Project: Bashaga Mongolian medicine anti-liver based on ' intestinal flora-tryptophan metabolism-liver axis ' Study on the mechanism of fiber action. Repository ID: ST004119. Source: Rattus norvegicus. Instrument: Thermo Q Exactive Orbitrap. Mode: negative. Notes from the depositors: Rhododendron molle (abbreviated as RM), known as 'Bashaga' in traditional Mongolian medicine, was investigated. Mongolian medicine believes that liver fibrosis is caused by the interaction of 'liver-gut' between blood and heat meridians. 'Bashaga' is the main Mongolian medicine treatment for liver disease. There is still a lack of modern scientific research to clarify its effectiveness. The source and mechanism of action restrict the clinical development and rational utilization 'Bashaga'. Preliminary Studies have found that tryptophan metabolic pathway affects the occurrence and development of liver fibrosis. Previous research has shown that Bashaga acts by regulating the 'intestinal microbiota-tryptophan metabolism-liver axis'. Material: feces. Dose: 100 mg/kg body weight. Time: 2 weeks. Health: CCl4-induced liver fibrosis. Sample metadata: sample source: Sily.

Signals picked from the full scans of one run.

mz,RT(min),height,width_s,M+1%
521.3120,4.23,3.6e5,50,32
615.2335,4.23,2.8e5,9,-
597.2735,4.23,2.4e5,11,-
539.3584,4.23,2.2e5,69,-
269.1757,4.23,2.0e5,28,-
552.2710,4.23,1.5e5,13,-
136.8618,4.23,1.5e5,30,-
479.2648,4.23,1.2e5,24,-
839.3101,4.23,1.2e5,9,-
359.1504,4.23,1.2e5,11,-
481.1905,4.23,1.1e5,28,-
352.2210,4.23,1.1e5,15,-
543.2989,4.23,1.1e5,34,-
335.1863,4.23,1.0e5,32,-
556.3134,4.23,8.5e4,13,-
589.3409,4.23,7.9e4,32,-
498.2887,4.27,4.2e5,13,-
393.2281,4.27,3.2e5,54,-
357.0800,4.27,3.0e5,9,-
565.2473,4.27,2.6e5,21,-
499.2920,4.27,2.6e5,13,-
523.1992,4.27,2.5e5,9,-
239.0920,4.27,2.4e5,13,-
213.1125,4.27,2.4e5,13,-
401.1242,4.27,2.1e5,9,-
613.2287,4.27,1.9e5,13,-
829.5453,4.27,1.7e5,15,-
809.2996,4.27,1.5e5,15,-
531.2970,4.27,1.4e5,45,-
445.1884,4.27,1.3e5,21,-
355.2125,4.27,1.3e5,45,-
417.2494,4.27,1.1e5,22,-
604.3695,4.27,1.1e5,24,-
544.1092,4.27,9.1e4,9,-
587.2884,4.27,7.6e4,22,-
433.2588,4.31,5.0e5,19,34
449.2541,4.31,4.9e5,17,29
611.3441,4.31,4.8e5,15,42
491.2629,4.31,4.4e5,13,-
459.2519,4.31,3.8e5,11,-
496.2741,4.31,3.6e5,9,37
283.0974,4.31,2.9e5,9,-
489.2859,4.31,2.4e5,56,-
508.2523,4.31,2.4e5,9,48
399.1844,4.31,2.3e5,11,-
567.1868,4.31,2.1e5,26,-
542.3154,4.31,2.0e5,13,-
420.2473,4.31,1.7e5,39,-
539.2676,4.31,1.7e5,47,-
511.2364,4.31,9.6e4,19,-
360.1450,4.31,9.1e4,9,-
541.3739,4.31,8.5e4,11,-
491.3013,4.34,4.8e5,45,-
251.1285,4.34,4.7e5,9,-
435.2746,4.34,4.5e5,15,30
477.2855,4.34,4.5e5,41,28
471.1327,4.34,4.3e5,9,-
523.3273,4.34,4.2e5,80,-
401.2330,4.34,3.2e5,26,-
525.3431,4.34,2.9e5,56,-
481.2806,4.34,2.5e5,34,-
379.1763,4.34,2.4e5,13,-
317.2329,4.34,1.9e5,9,-
421.2256,4.34,1.8e5,13,-
583.2177,4.34,1.7e5,24,-
373.2229,4.34,1.5e5,47,-
425.2544,4.34,1.4e5,28,-
499.2365,4.34,1.4e5,24,-
311.1862,4.34,1.2e5,32,-
586.3594,4.34,1.2e5,39,-
447.2383,4.34,1.0e5,26,-
559.2934,4.34,8.3e4,30,-
425.3022,4.38,3.9e5,15,-
467.2311,4.38,3.2e5,11,-
347.1511,4.38,3.0e5,22,-
464.2179,4.38,2.6e5,9,-
637.3241,4.38,2.0e5,9,-
449.2000,4.38,1.9e5,15,-
519.2967,4.38,1.7e5,39,-
541.2832,4.38,1.4e5,39,-
273.0771,4.38,1.4e5,13,-
495.2595,4.38,1.3e5,9,-
149.9933,4.38,1.0e5,13,-
429.1945,4.41,4.9e5,11,27
473.3266,4.41,4.7e5,9,-
749.2803,4.41,4.0e5,11,36
551.3583,4.41,3.9e5,26,30
537.1767,4.41,3.6e5,11,35
467.2107,4.41,3.3e5,13,-
361.2858,4.41,2.8e5,9,-
469.2622,4.41,2.8e5,9,-
449.2903,4.41,2.3e5,30,36
569.3687,4.41,2.2e5,47,-
501.2843,4.41,2.1e5,19,-
293.1393,4.41,1.4e5,43,-
578.2279,4.41,9.7e4,17,-
429.2307,4.41,9.4e4,13,-
425.2178,4.41,8.9e4,19,-
584.3437,4.41,8.9e4,11,-
341.1966,4.45,5.0e5,54,20
507.2044,4.45,4.7e5,11,-
493.3168,4.45,4.3e5,78,42
831.5614,4.45,3.4e5,17,49
550.1866,4.45,3.4e5,7,-
813.5504,4.45,3.2e5,7,43
585.3091,4.45,2.1e5,56,-
468.2592,4.45,2.1e5,11,-
505.2808,4.45,2.1e5,50,-
587.3249,4.45,1.9e5,58,-
399.2384,4.45,1.5e5,35,-
316.1165,4.45,1.5e5,19,-
530.3328,4.45,1.5e5,19,-
571.3290,4.45,1.4e5,9,-
588.3748,4.45,1.2e5,37,-
554.3407,4.45,9.9e4,19,-
540.3622,4.45,9.2e4,28,-
309.1705,4.45,9.0e4,34,-
429.2491,4.45,8.0e4,26,-
395.2436,4.48,2.4e5,60,-
455.2655,4.48,2.1e5,11,-
355.2488,4.48,1.9e5,15,-
492.3046,4.48,1.5e5,45,-
471.2756,4.48,1.3e5,11,-
537.2371,4.48,1.2e5,15,-
214.0324,4.48,1.2e5,9,-
571.3845,4.48,1.1e5,30,-
371.1528,4.48,1.0e5,13,-
374.1046,4.48,1.0e5,26,-
573.3092,4.48,9.4e4,39,-
553.2472,4.48,8.8e4,32,-
403.1398,4.52,2.4e5,11,-
222.8293,4.52,2.3e5,22,-
201.8012,4.52,1.9e5,26,-
333.1374,4.52,1.7e5,9,-
224.8262,4.52,1.7e5,28,-
278.6060,4.52,1.4e5,13,-
349.1678,4.52,1.2e5,35,-
451.2159,4.52,1.2e5,11,-
463.2701,4.52,1.2e5,35,-
437.2899,4.52,1.1e5,15,-
431.2436,4.52,8.6e4,19,-
517.2807,4.52,8.0e4,26,-
461.2906,4.56,5.1e5,39,32
347.1860,4.56,3.8e5,11,-
675.3059,4.56,1.6e5,9,-
447.2746,4.56,1.6e5,32,-
244.0694,4.56,1.5e5,30,-
525.2522,4.56,1.5e5,62,-
520.3367,4.56,1.5e5,9,-
751.2305,4.56,1.2e5,17,-
524.2865,4.56,9.2e4,15,-
541.3740,4.56,9.1e4,35,-
441.1943,4.56,7.4e4,35,-
448.3062,4.59,4.2e5,6,-
533.3115,4.59,2.5e5,54,-
331.1219,4.59,2.2e5,9,-
465.2864,4.59,2.0e5,22,-
473.2543,4.59,2.0e5,35,-
445.1136,4.59,1.8e5,9,-
361.1657,4.59,1.5e5,13,-
357.2281,4.59,1.5e5,24,-
433.2220,4.59,1.4e5,28,-
211.0967,4.59,1.3e5,9,-
457.2804,4.59,1.3e5,15,-
588.3366,4.59,9.1e4,11,-
490.2886,4.59,8.5e4,26,-
265.1442,4.63,4.0e5,11,-
553.2107,4.63,3.6e5,11,-
507.3324,4.63,3.3e5,89,41
451.3056,4.63,2.8e5,11,-
487.3422,4.63,2.6e5,9,-
549.3427,4.63,2.5e5,17,26
293.1064,4.63,1.7e5,13,-
550.3013,4.63,1.7e5,22,-
331.2122,4.63,1.6e5,11,-
427.3172,4.63,1.4e5,11,-
416.1820,4.63,1.2e5,17,-
523.2730,4.63,1.1e5,30,-
485.2569,4.63,8.5e4,9,-
499.2004,4.63,7.2e4,9,-
515.3010,4.67,4.8e5,37,-
528.3169,4.67,4.1e5,13,23
377.1997,4.67,4.0e5,22,18
371.2435,4.67,4.0e5,54,-
333.0901,4.67,2.6e5,6,-
419.2108,4.67,2.5e5,15,-
615.2818,4.67,2.2e5,6,-
537.2532,4.67,1.8e5,17,-
439.1790,4.67,1.1e5,39,-
405.1935,4.67,8.0e4,15,-
466.2999,4.70,1.4e5,13,-
547.2935,4.70,1.0e5,13,-
419.2797,4.74,2.3e5,24,31
224.8028,4.74,2.1e5,74,-
417.2642,4.74,1.7e5,43,-
941.5090,4.74,1.6e5,9,-
226.8005,4.74,1.4e5,70,-
499.2363,4.74,7.7e4,22,-
373.1686,4.77,4.3e5,17,23
279.6139,4.77,3.7e5,22,32
379.2487,4.77,2.6e5,11,-
437.3020,4.77,2.0e5,9,-
459.0930,4.77,1.9e5,9,-
542.3150,4.77,1.8e5,15,-
372.2470,4.77,7.5e4,11,-
352.2210,4.77,7.3e4,28,-
253.1441,4.81,3.3e5,31,-
459.2750,4.81,2.8e5,15,-
449.3267,4.81,2.0e5,15,-
507.2729,4.81,1.8e5,22,-
555.3525,4.81,1.8e5,13,-
167.1430,4.81,1.7e5,9,-
482.2866,4.81,1.5e5,9,-
321.1705,4.81,1.4e5,50,-
316.6363,4.81,1.1e5,15,-
339.2173,4.81,6.7e4,15,-
588.3144,4.85,3.2e5,9,-
656.2290,4.85,2.9e5,9,-
359.2802,4.85,2.7e5,11,-
571.3256,4.85,2.6e5,13,-
554.3477,4.85,2.5e5,9,-
329.0690,4.85,2.4e5,9,-
683.2468,4.85,2.3e5,9,-
211.1332,4.85,2.2e5,9,-
346.0591,4.85,1.8e5,9,-
649.2674,4.85,1.2e5,11,-
301.1557,4.85,1.2e5,9,-
350.2051,4.85,1.1e5,13,-
459.2961,4.85,5.2e4,39,-
526.2474,4.88,4.9e5,9,31
335.2225,4.88,2.5e5,13,-
543.3127,4.88,2.2e5,13,-
393.2645,4.88,1.9e5,13,-
685.2515,4.88,1.6e5,11,-
462.3221,4.88,1.4e5,17,-
394.2442,4.88,1.3e5,15,-
285.6141,4.88,9.6e4,22,-
213.8823,4.88,7.9e4,54,-
523.2369,4.88,5.3e4,24,-
221.0813,4.92,3.2e5,9,-
539.2283,4.92,2.5e5,9,-
535.3634,4.92,2.5e5,11,-
552.3180,4.92,2.4e5,15,-
299.1861,4.92,2.3e5,11,-
479.0979,4.92,2.1e5,13,-
333.2069,4.92,1.7e5,9,-
177.0910,4.92,1.4e5,9,-
557.3128,4.92,1.2e5,15,-
417.2295,4.92,1.0e5,20,-
593.3344,4.92,9.5e4,9,-
559.3477,4.92,9.0e4,28,-
669.2584,4.92,7.3e4,9,-
465.1947,4.92,7.1e4,24,-
111.0186,4.92,5.5e4,39,-
499.2712,4.92,5.2e4,20,-
254.1476,4.92,5.0e4,24,-
515.3206,4.92,4.8e4,13,-
409.1719,4.95,4.4e5,11,24
407.2102,4.95,2.5e5,17,-
535.2728,4.95,2.4e5,20,34
553.2105,4.95,2.2e5,11,-
361.2021,4.95,2.0e5,13,-
397.1674,4.95,1.6e5,15,-
287.0922,4.95,9.8e4,9,-
415.2334,4.95,9.6e4,11,-
451.2161,4.95,6.9e4,17,-
226.8233,4.95,6.8e4,35,-
585.3421,4.95,6.3e4,13,-
439.2519,4.99,2.4e5,17,-
369.1372,4.99,2.0e5,11,-
580.3119,4.99,1.9e5,9,-
815.5661,4.99,1.4e5,9,-
363.2539,4.99,1.2e5,9,-
497.2211,4.99,1.2e5,15,-
401.1995,4.99,1.1e5,20,-
449.2000,4.99,1.1e5,15,-
549.2882,4.99,1.0e5,9,-
469.2261,4.99,9.3e4,50,-
280.6217,4.99,7.6e4,9,-
387.2185,4.99,7.5e4,9,-
403.1789,4.99,6.8e4,11,-
385.1683,4.99,6.6e4,26,-
178.8330,4.99,6.5e4,11,-
395.2076,4.99,6.5e4,28,-
612.3470,4.99,5.3e4,22,-
299.1648,4.99,5.2e4,17,-
391.2488,5.03,3.4e5,11,-
349.2381,5.03,2.0e5,9,-
293.1391,5.03,1.6e5,9,-
337.2020,5.03,1.5e5,15,-
470.2750,5.03,1.4e5,9,-
443.2564,5.03,1.3e5,13,-
466.3008,5.03,1.3e5,11,-
492.2579,5.03,1.1e5,9,-
146.9599,5.03,1.1e5,102,-
297.1705,5.03,9.9e4,15,-
550.3007,5.03,9.8e4,13,-
524.3310,5.03,9.7e4,37,-
507.2043,5.03,9.6e4,11,-
413.1998,5.03,9.4e4,9,-
467.3014,5.03,9.2e4,50,-
286.6220,5.03,8.7e4,13,-
547.3285,5.03,8.0e4,11,-
585.2337,5.03,7.8e4,20,-
279.1598,5.03,6.7e4,9,-
431.2796,5.03,6.5e4,22,-
176.8359,5.03,6.4e4,33,-
362.8751,5.03,5.0e4,35,-
493.2801,5.03,4.3e4,15,-
245.8943,5.06,3.4e5,35,-
566.3328,5.06,2.8e5,13,25
429.2642,5.06,1.8e5,9,-
478.3256,5.06,1.6e5,50,-
596.3231,5.06,1.4e5,13,-
433.2951,5.06,1.2e5,17,-
255.8218,5.06,9.7e4,44,-
381.2641,5.06,7.6e4,11,-
303.1086,5.06,7.2e4,46,-
285.2069,5.10,2.7e5,11,-
611.3448,5.10,1.5e5,24,-
361.2381,5.10,1.3e5,9,-
331.1556,5.10,1.2e5,11,-
235.9255,5.10,1.0e5,41,-
558.3102,5.10,7.5e4,11,-
219.8448,5.10,6.4e4,24,-
441.2851,5.10,5.8e4,33,-
335.1864,5.10,4.9e4,18,-
447.2386,5.10,4.7e4,13,-
323.1532,5.14,2.4e5,9,-
223.1697,5.14,2.0e5,9,-
471.2755,5.14,1.7e5,18,-
209.9482,5.14,1.6e5,26,-
240.9016,5.14,1.6e5,33,-
401.2329,5.14,1.5e5,11,-
498.2495,5.14,1.4e5,18,-
225.9259,5.14,1.4e5,48,-
193.8146,5.14,1.0e5,31,-
480.3408,5.14,9.3e4,33,-
247.8919,5.14,5.9e4,20,-
427.2695,5.14,5.0e4,11,-
569.3125,5.17,5.1e5,41,-
431.2431,5.17,2.4e5,9,45
103.9188,5.17,2.1e5,48,-
149.9119,5.17,2.0e5,33,-
225.0550,5.17,1.9e5,11,-
188.8937,5.17,1.8e5,39,-
279.7963,5.17,1.4e5,43,-
166.8907,5.17,1.1e5,50,-
193.9098,5.17,1.0e5,31,-
257.8189,5.17,8.8e4,57,-
489.2476,5.17,8.0e4,13,-
161.8745,5.17,7.0e4,48,-
541.3367,5.17,5.9e4,26,-
392.1825,5.17,5.7e4,9,-
514.3389,5.17,5.3e4,18,-
571.3488,5.17,4.2e4,15,-
186.8966,5.21,5.3e5,50,-
526.3202,5.21,4.4e5,11,-
471.2417,5.21,3.4e5,13,33
313.2382,5.21,2.7e5,11,-
449.1846,5.21,2.5e5,15,-
213.9159,5.21,2.5e5,43,-
212.8839,5.21,2.2e5,50,-
239.9031,5.21,2.0e5,31,-
385.2051,5.21,1.9e5,13,-
537.3789,5.21,1.6e5,9,-
492.3410,5.21,1.2e5,33,-
120.8975,5.21,1.0e5,37,-
511.2362,5.21,9.7e4,9,-
306.8154,5.21,9.7e4,26,-
149.9933,5.21,9.3e4,46,-
484.2557,5.21,9.2e4,9,-
443.2417,5.21,8.8e4,9,-
545.3137,5.21,6.9e4,28,-
170.8830,5.25,4.8e5,54,-
209.0846,5.25,2.3e5,9,-
327.1810,5.25,2.3e5,11,-
335.2225,5.25,2.0e5,13,-
431.1839,5.25,1.8e5,9,-
498.3516,5.25,1.5e5,35,-
554.3217,5.25,1.4e5,22,-
159.8775,5.25,1.3e5,74,-
619.2560,5.25,1.2e5,13,-
395.1529,5.25,1.2e5,9,-
241.1440,5.25,1.1e5,24,-
664.2407,5.25,1.0e5,11,-
683.2471,5.25,9.0e4,13,-
227.1282,5.25,8.1e4,9,-
357.2645,5.25,7.1e4,24,-
181.0707,5.25,6.7e4,65,-
636.2457,5.25,5.7e4,13,-
457.2818,5.28,1.5e5,13,-
506.3573,5.28,7.9e4,13,-
176.0342,5.28,7.9e4,20,-
529.3197,5.28,6.4e4,28,-
435.2750,5.32,4.8e5,13,29
591.3179,5.32,4.4e5,9,33
321.2068,5.32,9.8e4,9,-
563.2672,5.32,8.1e4,22,-
177.0911,5.32,8.0e4,22,-
